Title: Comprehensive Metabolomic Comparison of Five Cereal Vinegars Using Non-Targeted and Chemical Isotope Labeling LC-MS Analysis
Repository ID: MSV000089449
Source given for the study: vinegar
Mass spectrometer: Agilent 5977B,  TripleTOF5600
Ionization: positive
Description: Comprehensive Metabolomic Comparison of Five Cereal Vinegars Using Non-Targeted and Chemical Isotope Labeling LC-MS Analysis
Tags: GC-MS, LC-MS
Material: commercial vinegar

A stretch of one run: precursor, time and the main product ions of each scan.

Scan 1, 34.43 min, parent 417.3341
93.074; 12 / 105.071; 5 / 109.098; 28 / 119.083; 20 / 131.081; 7 / 155.067; 15 / 273.182; 10 / 313.297; 11 / 315.308; 5 / 339.331; 22 / 367.081; 17 / 385.069; 100 / 399.329; 12

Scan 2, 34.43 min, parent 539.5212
256.256; 8 / 257.265; 22 / 274.265; 2 / 282.048; 7 / 283.032; 6 / 283.052; 3 / 309.267; 3 / 309.289; 4 / 310.278; 17 / 506.092; 5 / 539.521; 100

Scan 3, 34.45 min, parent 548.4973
119.085; 6 / 189.157; 16 / 193.008; 11 / 305.137; 100 / 306.126; 20 / 306.151; 20 / 489.377; 17 / 512.463; 26

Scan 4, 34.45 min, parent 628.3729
67.051; 2 / 89.058; 6 / 136.041; 5 / 221.132; 2 / 281.053; 5 / 355.069; 4 / 357.077; 8 / 371.106; 8 / 404.125; 2 / 404.145; 6 / 415.261; 10 / 611.459; 5 / 628.366; 100

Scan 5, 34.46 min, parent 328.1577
62.063; 21 / 67.056; 6 / 98.986; 47 / 153.064; 100 / 221.087; 40

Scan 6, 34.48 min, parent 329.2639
62.061; 10 / 80.969; 7 / 80.976; 11 / 98.984; 100

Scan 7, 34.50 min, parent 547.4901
137.128; 1 / 138.140; 1 / 159.122; 1 / 192.183; 1 / 193.013; 7 / 305.137; 13 / 482.443; 1 / 511.461; 5 / 529.430; 1 / 529.464; 4 / 529.483; 12 / 547.489; 100

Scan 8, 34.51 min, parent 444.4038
60.084; 7 / 175.015; 100 / 347.325; 70

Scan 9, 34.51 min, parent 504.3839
83.091; 11 / 116.072; 18 / 119.084; 27 / 157.082; 5 / 213.120; 18 / 231.123; 46 / 313.271; 37 / 469.320; 100 / 469.364; 74 / 504.385; 19

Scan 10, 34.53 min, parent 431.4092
72.089; 2 / 87.069; 3 / 97.099; 5 / 123.114; 2 / 150.142; 7 / 305.323; 3 / 323.310; 3 / 323.326; 16 / 338.337; 19 / 339.344; 44 / 340.347; 100

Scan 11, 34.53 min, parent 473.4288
83.088; 8 / 90.099; 6 / 111.085; 3 / 321.308; 5 / 338.348; 100

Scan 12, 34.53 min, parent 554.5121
149.102; 6 / 223.063; 4 / 309.278; 100 / 554.513; 72

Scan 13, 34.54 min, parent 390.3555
73.048; 8 / 75.047; 6 / 180.966; 9 / 224.932; 7 / 252.971; 8 / 266.995; 20 / 267.998; 8 / 268.997; 46 / 283.052; 4 / 344.321; 6 / 344.351; 100 / 357.067; 69 / 390.357; 13

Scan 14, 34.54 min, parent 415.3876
81.067; 2 / 91.059; 20 / 97.095; 5 / 97.104; 5 / 107.087; 6 / 119.085; 100 / 128.110; 9 / 135.118; 3 / 303.306; 21 / 321.307; 43 / 338.326; 10 / 338.348; 95

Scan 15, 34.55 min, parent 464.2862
80.948; 14 / 360.304; 26 / 360.324; 44 / 406.296; 8 / 406.327; 100 / 429.318; 11 / 464.287; 3

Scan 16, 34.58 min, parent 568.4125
67.058; 10 / 80.953; 7 / 133.104; 9 / 199.132; 11 / 255.230; 13 / 282.285; 16 / 283.258; 56 / 284.291; 100 / 300.289; 10 / 302.304; 10 / 302.312; 17 / 311.292; 34 / 311.306; 22 / 312.298; 10 / 312.316; 35 / 312.334; 37 / 340.371; 11 / 342.780; 15 / 494.314; 35 / 550.524; 5 / 566.753; 9 / 568.417; 28

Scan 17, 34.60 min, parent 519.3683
73.050; 3 / 82.944; 4 / 136.065; 34 / 147.068; 35 / 158.010; 7 / 159.999; 10 / 170.016; 5 / 174.033; 8 / 184.028; 5 / 188.036; 11 / 207.023; 9 / 240.081; 12 / 250.062; 31 / 266.991; 10 / 268.120; 3 / 270.114; 7 / 281.047; 92 / 281.076; 7 / 306.124; 45 / 306.139; 7 / 326.951; 7 / 326.969; 45 / 338.333; 22 / 341.016; 17 / 362.189; 100 / 362.208; 17 / 394.241; 30 / 394.263; 22 / 396.262; 61 / 418.243; 100 / 418.266; 28 / 474.284; 26 / 474.296; 26 / 474.318; 100 / 519.367; 36

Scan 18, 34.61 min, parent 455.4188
72.083; 100 / 93.071; 3 / 338.337; 13

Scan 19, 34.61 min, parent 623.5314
115.084; 18 / 161.092; 16 / 171.117; 17 / 175.021; 6 / 323.265; 100 / 341.278; 24 / 605.519; 11

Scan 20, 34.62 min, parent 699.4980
119.083; 4 / 119.094; 11 / 120.090; 4 / 407.316; 14 / 682.474; 100 / 682.518; 9 / 699.503; 18

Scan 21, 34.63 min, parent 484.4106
59.065; 17 / 101.071; 37 / 228.241; 45 / 255.235; 71 / 256.261; 48 / 283.267; 100

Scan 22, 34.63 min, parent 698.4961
119.081; 21 / 119.091; 17 / 129.051; 2 / 425.308; 12 / 425.330; 12 / 551.491; 22 / 681.452; 100 / 681.494; 15

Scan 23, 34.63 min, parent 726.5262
119.084; 36 / 135.079; 5 / 413.332; 11 / 547.404; 7 / 681.475; 100 / 726.525; 100

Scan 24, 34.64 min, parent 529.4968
80.953; 5 / 283.259; 37 / 283.284; 9 / 284.269; 69 / 529.498; 100

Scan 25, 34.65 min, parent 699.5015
119.086; 63 / 120.091; 10 / 133.060; 5 / 174.013; 6 / 221.084; 6 / 340.297; 11 / 426.318; 9 / 682.424; 4 / 682.460; 100 / 682.494; 63 / 682.527; 8 / 699.492; 4

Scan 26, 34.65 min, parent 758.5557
73.047; 2 / 89.063; 1 / 133.082; 5 / 147.066; 5 / 207.026; 2 / 207.032; 4 / 221.079; 9 / 265.029; 2 / 267.001; 7 / 269.248; 15 / 281.052; 29 / 283.259; 100 / 326.971; 6 / 341.021; 18 / 355.057; 7 / 355.084; 5 / 415.023; 16 / 429.064; 10 / 503.111; 39 / 741.519; 7 / 741.547; 4 / 758.562; 85

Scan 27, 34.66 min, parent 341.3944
65.043; 18 / 77.040; 51 / 80.949; 15 / 91.053; 53 / 152.061; 89 / 165.071; 100 / 166.085; 21 / 181.065; 37 / 182.069; 15 / 227.073; 50 / 228.085; 84 / 229.020; 17 / 229.042; 59 / 233.027; 17 / 247.058; 52 / 251.045; 18 / 265.059; 18 / 341.397; 87

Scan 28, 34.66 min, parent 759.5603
89.057; 3 / 147.066; 31 / 207.037; 13 / 221.082; 22 / 222.084; 13 / 270.254; 44 / 281.052; 100 / 282.029; 15 / 282.047; 23 / 282.057; 48 / 283.268; 78 / 283.281; 10 / 284.270; 47 / 326.965; 11 / 327.961; 11 / 341.015; 55 / 342.012; 11 / 355.047; 6 / 355.075; 28 / 356.062; 67 / 415.037; 77 / 416.352; 24 / 429.093; 24 / 430.082; 49 / 503.095; 20 / 503.110; 13 / 503.141; 13 / 504.093; 53 / 504.126; 41 / 742.562; 24 / 759.554; 33

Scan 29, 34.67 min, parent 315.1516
80.951; 22 / 82.940; 30 / 282.050; 100

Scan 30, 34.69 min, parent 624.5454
311.296; 71 / 340.332; 37 / 349.298; 50 / 624.544; 100

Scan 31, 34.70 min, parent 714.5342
133.089; 3 / 177.114; 2 / 269.226; 1 / 269.247; 10 / 283.262; 90 / 313.281; 2 / 327.282; 4 / 413.270; 4 / 441.306; 7 / 455.333; 5 / 551.486; 13 / 551.517; 4 / 679.575; 5 / 697.487; 4 / 697.522; 14 / 697.554; 4 / 714.539; 100

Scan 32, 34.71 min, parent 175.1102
57.936; 25 / 57.944; 4 / 92.904; 100 / 131.065; 11 / 133.929; 19

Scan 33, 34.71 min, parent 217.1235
69.070; 44 / 86.094; 25 / 159.093; 100 / 199.122; 75

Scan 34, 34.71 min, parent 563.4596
125.064; 13 / 163.030; 33 / 181.054; 4 / 191.110; 20 / 209.119; 100 / 237.112; 100 / 293.162; 34 / 293.186; 58 / 507.395; 51 / 563.452; 27 / 563.466; 20

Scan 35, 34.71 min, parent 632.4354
95.087; 15 / 111.077; 16 / 213.114; 72 / 231.117; 6 / 231.132; 17 / 313.265; 81 / 359.179; 54 / 441.322; 100 / 455.338; 8 / 469.341; 74 / 469.373; 8 / 597.394; 42

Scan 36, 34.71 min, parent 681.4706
119.085; 100 / 133.064; 16 / 440.195; 10 / 664.450; 16 / 681.479; 78

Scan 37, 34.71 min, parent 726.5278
91.054; 1 / 107.089; 1 / 111.040; 2 / 119.086; 33 / 129.053; 2 / 133.062; 1 / 135.085; 2 / 267.271; 2 / 413.316; 6 / 413.333; 5 / 547.393; 16 / 561.387; 4 / 681.463; 94 / 724.215; 3 / 726.528; 100

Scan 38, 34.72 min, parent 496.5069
212.239; 28 / 240.269; 13 / 311.288; 31 / 311.297; 8 / 311.305; 13 / 496.508; 100

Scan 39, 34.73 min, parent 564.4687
153.059; 6 / 209.123; 100 / 210.121; 19 / 220.101; 20 / 237.106; 76 / 238.117; 14 / 508.417; 10 / 564.467; 42

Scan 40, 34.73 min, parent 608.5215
127.074; 7 / 198.856; 18 / 209.122; 33 / 237.114; 69 / 372.735; 19 / 507.382; 15 / 507.398; 22 / 563.464; 100 / 563.481; 77
